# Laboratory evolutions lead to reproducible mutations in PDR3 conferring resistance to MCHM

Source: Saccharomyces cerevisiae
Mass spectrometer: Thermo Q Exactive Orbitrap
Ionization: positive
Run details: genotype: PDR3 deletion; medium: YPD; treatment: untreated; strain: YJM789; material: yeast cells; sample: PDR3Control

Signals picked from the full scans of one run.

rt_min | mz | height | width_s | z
2.48 | 163.595 | 2.3e6 | 3 | -
2.50 | 65.061 | 5.0e7 | 6 | -
2.50 | 144.605 | 1.0e7 | 3 | -
2.50 | 253.130 | 4.3e6 | 4 | 1
2.50 | 173.129 | 3.1e6 | 4 | -
2.51 | 175.119 | 9.6e8 | 6 | 1
2.51 | 88.064 | 7.9e7 | 4 | 1
2.51 | 108.577 | 6.5e7 | 5 | -
2.51 | 85.574 | 2.3e7 | 5 | -
2.51 | 176.117 | 1.5e7 | 6 | 1
2.51 | 349.231 | 1.1e7 | 4 | 1
2.51 | 74.061 | 8.1e6 | 3 | -
2.51 | 173.116 | 7.6e6 | 5 | 2
2.51 | 109.079 | 5.5e6 | 5 | -
2.51 | 88.565 | 5.1e6 | 5 | -
2.51 | 112.087 | 4.7e6 | 5 | 1
2.51 | 129.090 | 3.7e6 | 4 | -
2.51 | 130.098 | 3.6e6 | 4 | -
2.51 | 158.093 | 2.8e6 | 6 | -
2.51 | 65.563 | 2.7e6 | 5 | -
2.51 | 129.114 | 2.2e6 | 5 | -
2.52 | 61.040 | 5.0e7 | 4 | -
2.52 | 130.602 | 1.3e7 | 5 | -
2.52 | 71.571 | 3.4e6 | 3 | -
2.54 | 639.329 | 3.0e6 | 3 | 2
2.54 | 307.084 | 2.3e6 | 8 | 2
2.55 | 74.061 | 3.8e7 | 2 | -
2.55 | 84.081 | 1.8e7 | 6 | 1
2.55 | 214.635 | 9.2e6 | 4 | 2
2.55 | 92.085 | 4.2e6 | 2 | -
2.56 | 83.061 | 1.9e8 | 18 | 1
2.56 | 94.574 | 7.3e7 | 5 | 1
2.56 | 61.040 | 5.9e7 | 6 | -
2.56 | 115.087 | 3.3e7 | 5 | 1
2.56 | 95.076 | 6.4e6 | 5 | -
2.56 | 274.188 | 6.4e6 | 5 | 1
2.56 | 148.110 | 3.5e6 | 5 | 1
2.56 | 115.589 | 3.5e6 | 5 | -
2.56 | 428.262 | 3.4e6 | 3 | 1
2.56 | 159.113 | 2.7e6 | 6 | 2
2.56 | 74.563 | 2.6e6 | 5 | -
2.58 | 147.113 | 4.3e8 | 5 | 1
2.58 | 130.087 | 1.1e8 | 5 | 1
2.58 | 71.571 | 1.8e7 | 5 | -
2.58 | 129.103 | 6.1e6 | 4 | 1
2.58 | 51.058 | 3.5e6 | 6 | -
2.59 | 83.061 | 1.5e8 | 3 | 1
2.59 | 133.097 | 6.8e7 | 5 | 1
2.59 | 116.071 | 1.8e7 | 5 | 1
2.59 | 136.590 | 8.6e6 | 4 | -
2.59 | 272.172 | 4.7e6 | 4 | 1
2.59 | 137.598 | 3.1e6 | 5 | -
2.59 | 181.095 | 2.8e6 | 4 | 2
2.60 | 227.114 | 7.6e6 | 5 | 1
2.63 | 61.041 | 5.1e7 | 3 | -
2.63 | 110.021 | 1.8e7 | 9 | -
2.63 | 246.182 | 6.8e6 | 6 | 1
2.64 | 123.595 | 7.8e6 | 4 | -
2.64 | 122.587 | 5.0e6 | 5 | -
2.64 | 544.773 | 3.7e6 | 5 | 2
2.64 | 244.166 | 2.5e6 | 11 | -
2.66 | 362.709 | 3.9e6 | 4 | 2
2.66 | 195.124 | 2.3e6 | 10 | 2
2.67 | 278.664 | 4.0e6 | 6 | 2
2.67 | 329.164 | 3.3e6 | 3 | 2
2.67 | 285.120 | 2.4e6 | 4 | -
2.68 | 83.061 | 1.4e8 | 16 | -
2.68 | 419.233 | 5.3e6 | 4 | 2
2.68 | 152.105 | 2.3e6 | 6 | 2
2.70 | 309.666 | 1.8e7 | 4 | 2
2.70 | 163.108 | 1.5e7 | 4 | 1
2.70 | 257.125 | 1.3e7 | 4 | 1
2.70 | 328.193 | 3.9e6 | 3 | 2
2.70 | 581.816 | 2.7e6 | 3 | 2
2.70 | 618.325 | 2.4e6 | 4 | 1
2.71 | 392.222 | 1.7e7 | 4 | 2
2.71 | 322.672 | 9.7e6 | 4 | 2
2.71 | 114.061 | 6.6e6 | 4 | -
2.71 | 216.627 | 6.0e6 | 4 | 2
2.71 | 339.664 | 4.8e6 | 4 | 2
2.71 | 292.674 | 2.9e6 | 4 | 2
2.71 | 174.118 | 2.7e6 | 6 | 2
2.72 | 277.656 | 4.8e6 | 4 | 2
2.72 | 390.212 | 4.6e6 | 4 | 2
2.72 | 313.175 | 2.4e6 | 3 | 2
2.74 | 165.101 | 9.9e6 | 5 | 2
2.74 | 167.111 | 8.6e6 | 3 | 2
2.74 | 561.763 | 3.9e6 | 4 | 2
2.74 | 329.194 | 3.5e6 | 5 | 1
2.74 | 351.183 | 3.4e6 | 4 | 2
2.74 | 299.172 | 3.2e6 | 3 | 2
2.75 | 213.099 | 3.4e7 | 6 | 1
2.75 | 156.077 | 1.7e7 | 4 | -
2.75 | 243.109 | 3.8e6 | 4 | 1
2.75 | 142.572 | 3.2e6 | 3 | -
2.75 | 284.136 | 3.1e6 | 4 | -
2.75 | 200.619 | 2.6e6 | 3 | 2
2.75 | 145.577 | 2.2e6 | 4 | -
2.77 | 61.041 | 5.3e7 | 8 | -
2.77 | 107.053 | 2.3e7 | 4 | -
2.77 | 127.566 | 1.1e7 | 4 | -
2.77 | 427.230 | 6.5e6 | 4 | 2
2.77 | 246.156 | 4.4e6 | 4 | 1
2.77 | 601.297 | 2.9e6 | 3 | 2
2.77 | 472.228 | 2.2e6 | 4 | 2
2.78 | 186.616 | 1.6e7 | 4 | 2
2.78 | 372.224 | 1.0e7 | 4 | 1
2.78 | 317.664 | 4.8e6 | 4 | 2
2.78 | 293.651 | 3.2e6 | 3 | 2
2.78 | 372.206 | 3.2e6 | 3 | 2
2.79 | 321.172 | 2.1e7 | 4 | 2
2.79 | 418.723 | 1.1e7 | 4 | 2
2.79 | 218.150 | 1.0e7 | 4 | 1
2.79 | 285.654 | 9.2e6 | 3 | 2
2.79 | 341.686 | 6.0e6 | 4 | 2
2.79 | 109.579 | 5.1e6 | 3 | -
2.79 | 385.196 | 4.3e6 | 5 | 2
2.79 | 478.252 | 4.0e6 | 4 | 2
2.79 | 641.338 | 3.0e6 | 4 | 1
2.79 | 207.621 | 2.9e6 | 4 | 2
2.79 | 130.092 | 2.2e6 | 4 | -
2.81 | 553.292 | 1.1e7 | 3 | 2
2.81 | 216.614 | 1.0e7 | 3 | 2
2.81 | 238.618 | 8.5e6 | 4 | 2
2.81 | 276.156 | 5.4e6 | 4 | 1
2.81 | 272.640 | 5.2e6 | 6 | 2
2.81 | 304.162 | 4.2e6 | 4 | 1
2.81 | 152.093 | 4.2e6 | 4 | 2
2.81 | 476.229 | 3.7e6 | 4 | 1
2.81 | 152.585 | 3.3e6 | 3 | -
2.81 | 577.786 | 2.9e6 | 3 | 2
2.81 | 303.178 | 2.9e6 | 5 | -
2.81 | 143.579 | 2.6e6 | 3 | -
2.82 | 116.574 | 1.4e7 | 5 | -
2.82 | 138.582 | 3.9e6 | 4 | -
2.82 | 276.167 | 3.1e6 | 4 | -
2.82 | 138.090 | 2.6e6 | 7 | -
2.82 | 138.587 | 2.6e6 | 4 | -
2.83 | 232.141 | 5.8e7 | 4 | 1
2.83 | 181.095 | 3.9e7 | 4 | 2
2.83 | 361.183 | 1.0e7 | 4 | 1
2.83 | 204.135 | 8.5e6 | 5 | 1
2.83 | 102.571 | 6.9e6 | 3 | -
2.83 | 202.611 | 6.6e6 | 4 | 2
2.83 | 248.161 | 4.8e6 | 4 | 1
2.83 | 124.584 | 4.7e6 | 4 | -
2.83 | 137.087 | 3.4e6 | 5 | -
2.83 | 123.084 | 3.0e6 | 5 | -
2.83 | 130.087 | 2.7e6 | 4 | -
2.85 | 174.088 | 1.6e7 | 5 | 2
2.85 | 347.168 | 4.4e6 | 4 | 1
2.85 | 208.617 | 4.1e6 | 4 | 2
2.86 | 167.092 | 9.4e6 | 4 | 2
2.86 | 154.990 | 9.0e6 | 6 | -
2.86 | 384.206 | 6.1e6 | 4 | 2
2.86 | 333.177 | 4.1e6 | 4 | 1
2.86 | 147.588 | 2.4e6 | 6 | -
2.87 | 89.507 | 1.4e7 | 2 | -
2.87 | 391.202 | 4.7e6 | 4 | 2
2.87 | 427.710 | 4.7e6 | 4 | 2
2.87 | 153.095 | 3.0e6 | 4 | 2
2.87 | 274.638 | 2.6e6 | 5 | 2
2.89 | 117.577 | 4.0e6 | 4 | -
2.89 | 133.585 | 3.7e6 | 5 | -
2.89 | 234.145 | 2.8e6 | 5 | -
2.89 | 138.066 | 2.3e6 | 6 | -
2.90 | 287.646 | 4.7e6 | 3 | 2
2.90 | 224.612 | 4.5e6 | 3 | 2
2.90 | 470.236 | 3.5e6 | 3 | 2
2.90 | 406.207 | 2.5e6 | 4 | 2
2.90 | 426.720 | 2.4e6 | 4 | 2
2.90 | 351.675 | 2.3e6 | 4 | 2
2.90 | 90.508 | 2.2e6 | 6 | -
2.91 | 392.204 | 5.6e6 | 4 | 2
2.91 | 217.604 | 5.4e6 | 4 | 2
2.91 | 294.641 | 5.3e6 | 4 | 2
2.91 | 483.244 | 4.7e6 | 4 | 2
2.91 | 210.609 | 3.1e6 | 4 | 2
2.93 | 666.832 | 2.2e6 | 4 | 2
2.94 | 110.021 | 2.5e8 | 23 | 1
2.94 | 110.522 | 2.0e7 | 13 | -
2.94 | 109.023 | 1.5e7 | 23 | 1
2.94 | 130.534 | 1.2e7 | 14 | -
2.94 | 119.523 | 6.7e6 | 7 | -
2.94 | 110.519 | 3.3e6 | 13 | -
2.94 | 547.766 | 2.8e6 | 4 | 2
2.94 | 68.994 | 2.3e6 | 7 | -
2.95 | 89.507 | 2.5e7 | 9 | -
2.95 | 168.082 | 2.9e6 | 4 | 2
2.95 | 309.646 | 2.8e6 | 3 | 2
2.98 | 152.995 | 2.2e6 | 24 | -
2.99 | 81.521 | 2.7e6 | 18 | -
3.01 | 111.040 | 6.7e6 | 22 | -
3.02 | 102.067 | 3.7e6 | 7 | -
3.02 | 468.700 | 2.7e6 | 4 | 2
3.03 | 90.508 | 3.2e6 | 4 | -
3.05 | 102.034 | 2.3e7 | 21 | -
3.06 | 83.061 | 1.1e8 | 13 | -
3.07 | 270.821 | 3.3e6 | 4 | 3
3.09 | 81.521 | 3.2e6 | 6 | -
3.11 | 111.021 | 2.3e8 | 5 | 1
3.11 | 131.534 | 9.5e7 | 5 | 1
3.11 | 112.018 | 9.1e7 | 5 | 1
3.11 | 132.532 | 3.8e7 | 5 | -
3.11 | 111.520 | 2.6e7 | 4 | -
3.11 | 111.522 | 2.0e7 | 5 | -
3.11 | 90.508 | 1.9e7 | 5 | -
3.11 | 186.981 | 1.4e7 | 5 | 1
3.11 | 139.988 | 1.2e7 | 5 | 1
3.11 | 226.012 | 1.1e7 | 5 | 1
3.11 | 132.036 | 1.0e7 | 5 | -
3.11 | 112.520 | 7.9e6 | 5 | -
3.11 | 91.505 | 7.7e6 | 5 | -
3.11 | 158.986 | 5.9e6 | 5 | 1
3.11 | 185.984 | 5.7e6 | 3 | -
3.11 | 84.064 | 4.7e6 | 3 | -
3.11 | 99.513 | 4.5e6 | 5 | -
3.11 | 100.012 | 4.0e6 | 3 | -
3.11 | 181.015 | 3.7e6 | 5 | 1
3.11 | 120.026 | 3.5e6 | 4 | -
3.11 | 133.033 | 3.2e6 | 3 | -
3.11 | 112.519 | 2.9e6 | 5 | -
3.13 | 102.034 | 2.9e7 | 5 | -
3.13 | 73.532 | 2.3e6 | 3 | -
3.14 | 94.046 | 6.2e7 | 2 | 1
3.14 | 182.986 | 5.9e7 | 22 | 1
3.14 | 61.041 | 5.0e7 | 5 | -
3.14 | 154.990 | 3.7e7 | 22 | 1
3.14 | 89.507 | 2.5e7 | 8 | -
3.14 | 98.513 | 2.4e7 | 22 | -
3.14 | 110.522 | 2.0e7 | 10 | -
3.14 | 109.522 | 1.5e7 | 6 | -
3.14 | 119.523 | 7.2e6 | 15 | -
3.14 | 224.012 | 6.1e6 | 22 | -
3.14 | 141.959 | 5.2e6 | 22 | 1
3.14 | 196.017 | 5.0e6 | 23 | -
3.14 | 113.964 | 5.0e6 | 23 | -
3.14 | 201.991 | 4.8e6 | 22 | -
3.14 | 181.989 | 4.1e6 | 6 | 1
3.14 | 180.990 | 3.8e6 | 22 | 1
3.14 | 110.521 | 3.1e6 | 22 | -
3.14 | 328.916 | 2.4e6 | 6 | 1
3.14 | 68.994 | 2.3e6 | 8 | -
3.15 | 151.036 | 1.7e7 | 4 | 1
3.15 | 95.045 | 1.3e7 | 4 | -
3.15 | 94.546 | 1.0e7 | 4 | -
3.15 | 114.559 | 1.0e7 | 4 | -
3.15 | 123.041 | 8.5e6 | 4 | 1
3.15 | 94.547 | 6.7e6 | 4 | -
3.15 | 73.533 | 6.4e6 | 3 | -
3.15 | 164.067 | 5.0e6 | 4 | 1
3.15 | 103.549 | 5.0e6 | 4 | -
3.15 | 84.064 | 4.5e6 | 8 | -
3.15 | 110.519 | 3.0e6 | 7 | -
3.15 | 192.062 | 3.0e6 | 4 | -
3.17 | 94.046 | 8.5e7 | 4 | 1
3.17 | 82.538 | 3.6e6 | 4 | -
3.19 | 176.436 | 5.4e6 | 3 | 3
3.19 | 506.909 | 4.9e6 | 3 | 3
3.19 | 81.521 | 4.4e6 | 6 | -
3.19 | 264.151 | 3.8e6 | 3 | 2
3.21 | 61.041 | 5.2e7 | 6 | -
3.21 | 167.013 | 1.5e7 | 11 | -
3.21 | 190.980 | 5.5e6 | 5 | 1
3.21 | 114.018 | 4.9e6 | 5 | -
3.21 | 102.067 | 3.2e6 | 6 | -
3.21 | 115.016 | 2.6e6 | 5 | -
3.22 | 142.590 | 2.8e6 | 5 | -
3.22 | 195.994 | 2.8e6 | 28 | -
3.25 | 102.034 | 3.2e8 | 3 | 1
3.25 | 81.521 | 2.5e7 | 2 | -
3.25 | 560.927 | 3.5e6 | 4 | 3
3.25 | 144.982 | 3.0e6 | 18 | -
3.26 | 82.023 | 2.9e6 | 3 | -
3.26 | 103.032 | 2.5e6 | 8 | -
3.27 | 122.548 | 1.2e8 | 8 | 1
3.27 | 111.040 | 1.0e8 | 7 | -
3.27 | 167.013 | 8.4e7 | 7 | 1
3.27 | 111.537 | 3.5e7 | 9 | -
3.27 | 102.536 | 2.8e7 | 8 | -
3.27 | 139.018 | 2.5e7 | 9 | 1
3.27 | 90.527 | 2.4e7 | 8 | -
3.27 | 123.049 | 1.3e7 | 9 | -
3.27 | 208.040 | 1.3e7 | 7 | 1
3.27 | 125.987 | 1.2e7 | 7 | 1
3.27 | 111.541 | 9.2e6 | 6 | -
3.27 | 97.992 | 8.1e6 | 8 | 1
3.27 | 132.050 | 5.5e6 | 10 | -
3.27 | 186.019 | 5.2e6 | 10 | -
3.27 | 61.008 | 4.9e6 | 6 | -
3.27 | 102.533 | 4.8e6 | 8 | -
3.27 | 91.024 | 3.7e6 | 9 | -
3.27 | 174.999 | 3.6e6 | 7 | 2
3.27 | 180.045 | 3.3e6 | 8 | 1
3.27 | 296.971 | 3.1e6 | 6 | -
3.27 | 145.515 | 2.5e6 | 18 | 1
3.27 | 218.985 | 2.4e6 | 10 | -
3.27 | 255.944 | 2.4e6 | 5 | -
3.27 | 312.943 | 2.4e6 | 7 | 1
3.27 | 112.039 | 2.3e6 | 8 | -
3.29 | 99.532 | 5.7e6 | 8 | -
3.29 | 100.029 | 3.9e6 | 10 | -
3.30 | 291.479 | 3.6e6 | 4 | 3
3.33 | 83.061 | 1.0e8 | 11 | -
3.33 | 102.067 | 3.6e6 | 10 | -
3.37 | 61.041 | 5.3e7 | 8 | -
3.42 | 83.061 | 1.1e8 | 8 | 1
3.50 | 102.067 | 3.4e6 | 6 | -
3.54 | 83.061 | 1.1e8 | 7 | -
3.55 | 61.041 | 6.0e7 | 8 | -
3.63 | 61.041 | 5.7e7 | 3 | -
3.63 | 90.527 | 4.4e6 | 12 | -
3.63 | 89.507 | 4.4e6 | 6 | -
3.66 | 61.040 | 6.5e7 | 3 | -
3.71 | 64.017 | 5.9e6 | 6 | -
3.74 | 171.993 | 3.2e6 | 57 | -
3.78 | 89.507 | 4.2e6 | 5 | -
3.78 | 170.022 | 3.5e6 | 39 | -
3.79 | 61.041 | 6.6e7 | 10 | -
3.82 | 64.017 | 6.0e6 | 6 | -
3.85 | 158.962 | 3.3e6 | 62 | -
3.86 | 83.061 | 1.2e8 | 8 | -
3.86 | 61.040 | 6.5e7 | 4 | -
3.86 | 199.988 | 7.5e6 | 63 | 1
3.86 | 89.507 | 4.4e6 | 5 | -
3.87 | 109.023 | 2.8e6 | 21 | -
3.89 | 64.017 | 6.7e6 | 3 | -
3.93 | 61.040 | 7.3e7 | 6 | 1
3.93 | 64.017 | 6.5e6 | 6 | -
3.94 | 83.061 | 1.7e8 | 4 | -
3.98 | 83.061 | 1.6e8 | 3 | 1
4.02 | 61.040 | 6.6e7 | 10 | -
4.08 | 83.061 | 1.7e8 | 7 | 1
4.08 | 60.045 | 7.8e6 | 7 | -
4.16 | 84.064 | 6.6e6 | 6 | 1
4.21 | 61.041 | 4.0e7 | 3 | -
4.21 | 112.087 | 3.2e6 | 5 | -
4.24 | 83.061 | 1.1e8 | 6 | -
4.24 | 101.072 | 3.9e6 | 12 | -
4.24 | 105.043 | 3.4e6 | 76 | -
4.25 | 61.040 | 4.4e7 | 6 | -
4.29 | 61.040 | 4.3e7 | 22 | -
4.32 | 60.045 | 6.8e6 | 6 | -
4.32 | 112.087 | 4.4e6 | 6 | -
4.33 | 101.072 | 4.9e6 | 7 | -
4.33 | 105.043 | 4.4e6 | 10 | -
4.33 | 104.108 | 4.2e6 | 16 | -
4.40 | 74.097 | 2.5e6 | 22 | -
4.42 | 79.990 | 4.0e6 | 19 | -
4.46 | 112.087 | 5.4e6 | 10 | -
4.48 | 102.128 | 5.6e6 | 6 | -
4.48 | 101.072 | 5.3e6 | 9 | -
4.50 | 74.097 | 3.2e6 | 6 | -
4.52 | 112.087 | 5.2e6 | 9 | -
4.54 | 64.017 | 1.0e7 | 6 | -
4.56 | 146.981 | 3.2e6 | 23 | -
4.57 | 64.017 | 9.9e6 | 6 | -
4.66 | 83.061 | 3.4e7 | 11 | -
4.66 | 61.040 | 3.0e7 | 10 | -
4.66 | 102.128 | 1.2e7 | 10 | -
4.66 | 64.017 | 1.0e7 | 12 | -
4.66 | 105.043 | 5.5e6 | 10 | -
4.66 | 79.990 | 4.6e6 | 24 | -
4.72 | 105.043 | 5.4e6 | 15 | -
4.77 | 74.097 | 6.1e6 | 16 | -
4.78 | 144.982 | 9.4e6 | 30 | -
4.78 | 112.087 | 5.0e6 | 10 | -
4.78 | 146.981 | 4.0e6 | 8 | -
4.80 | 101.072 | 6.4e6 | 18 | -
4.82 | 83.061 | 2.8e7 | 3 | -
4.85 | 102.128 | 1.6e7 | 6 | -
4.86 | 146.981 | 4.1e6 | 4 | -
4.92 | 144.982 | 9.8e6 | 4 | -
4.92 | 101.072 | 6.4e6 | 4 | -
4.94 | 74.097 | 6.4e6 | 6 | -
